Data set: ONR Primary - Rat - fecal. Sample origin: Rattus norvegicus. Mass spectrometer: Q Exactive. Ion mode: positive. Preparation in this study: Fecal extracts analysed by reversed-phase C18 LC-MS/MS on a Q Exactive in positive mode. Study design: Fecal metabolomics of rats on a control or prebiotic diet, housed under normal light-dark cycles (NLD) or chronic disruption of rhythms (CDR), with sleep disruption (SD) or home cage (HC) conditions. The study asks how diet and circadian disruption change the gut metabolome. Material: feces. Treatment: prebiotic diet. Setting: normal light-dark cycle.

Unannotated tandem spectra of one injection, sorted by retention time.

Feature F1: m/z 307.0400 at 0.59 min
moz = [169.065, 170.073, 179.043, 189.027, 205.042, 206.057, 207.039, 208.042, 307.041];
int = [3, 9, 4, 3, 18, 9, 100, 27, 5];

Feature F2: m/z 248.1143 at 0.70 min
moz = [60.917, 63.930, 84.960, 160.975, 168.974, 174.901, 192.911, 194.951, 210.922, 215.080, 218.105, 220.907, 224.928, 230.104, 238.917, 248.115];
int = [1, 2, 18, 2, 2, 6, 18, 2, 7, 2, 2, 7, 2, 19, 3, 100];

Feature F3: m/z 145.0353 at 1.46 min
moz = [62.930, 71.952, 72.081, 84.960, 85.963, 86.956, 97.008, 102.970, 120.981, 121.966, 122.019, 126.956, 128.019, 145.036];
int = [2, 2, 2, 76, 7, 2, 8, 15, 2, 24, 100, 2, 2, 3];

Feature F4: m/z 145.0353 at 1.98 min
moz = [84.960, 85.963, 97.008, 102.970, 103.955, 120.981, 121.966, 122.019];
int = [65, 2, 6, 11, 2, 3, 23, 100];

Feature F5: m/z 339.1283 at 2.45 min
moz = [51.063, 54.919, 66.968, 84.081, 112.007, 150.143, 194.057, 222.051, 276.195, 293.113, 294.107, 322.102, 339.131];
int = [2, 3, 3, 3, 3, 3, 4, 4, 5, 18, 100, 4, 6];

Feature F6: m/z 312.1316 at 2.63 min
moz = [73.029, 84.960, 174.900, 192.911, 248.901, 258.951, 266.911, 298.931, 312.131];
int = [6, 9, 5, 15, 31, 4, 16, 5, 100];

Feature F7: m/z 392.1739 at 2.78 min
moz = [89.099, 89.105, 206.865, 211.149, 224.091, 229.158, 247.170, 248.172, 275.164, 293.175];
int = [6, 6, 7, 30, 8, 52, 100, 9, 31, 27];

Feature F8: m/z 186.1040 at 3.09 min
moz = [62.988, 83.086, 84.960, 85.963, 88.022, 98.986, 102.970, 116.997, 126.091, 162.055, 186.104];
int = [5, 7, 62, 6, 41, 6, 7, 6, 7, 11, 100];

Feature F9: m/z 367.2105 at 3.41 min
moz = [91.054, 171.117, 220.057, 224.068, 285.185, 305.165, 349.150, 349.201, 355.024, 367.209];
int = [5, 6, 5, 4, 7, 6, 9, 11, 6, 100];

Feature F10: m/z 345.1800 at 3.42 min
moz = [162.089, 178.084, 188.068, 190.084, 202.084, 327.168, 328.172, 345.178];
int = [2, 9, 2, 22, 10, 100, 10, 62];

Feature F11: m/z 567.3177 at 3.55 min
moz = [55.055, 83.086, 98.061, 126.092, 166.087, 178.087, 180.102, 286.863, 344.173, 345.181, 346.187, 442.234, 443.240, 470.265, 508.761, 567.316];
int = [2, 3, 3, 4, 23, 2, 13, 3, 3, 100, 9, 51, 9, 21, 2, 45];

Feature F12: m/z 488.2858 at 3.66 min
moz = [110.071, 178.098, 184.108, 196.108, 488.290];
int = [7, 25, 3, 100, 16];
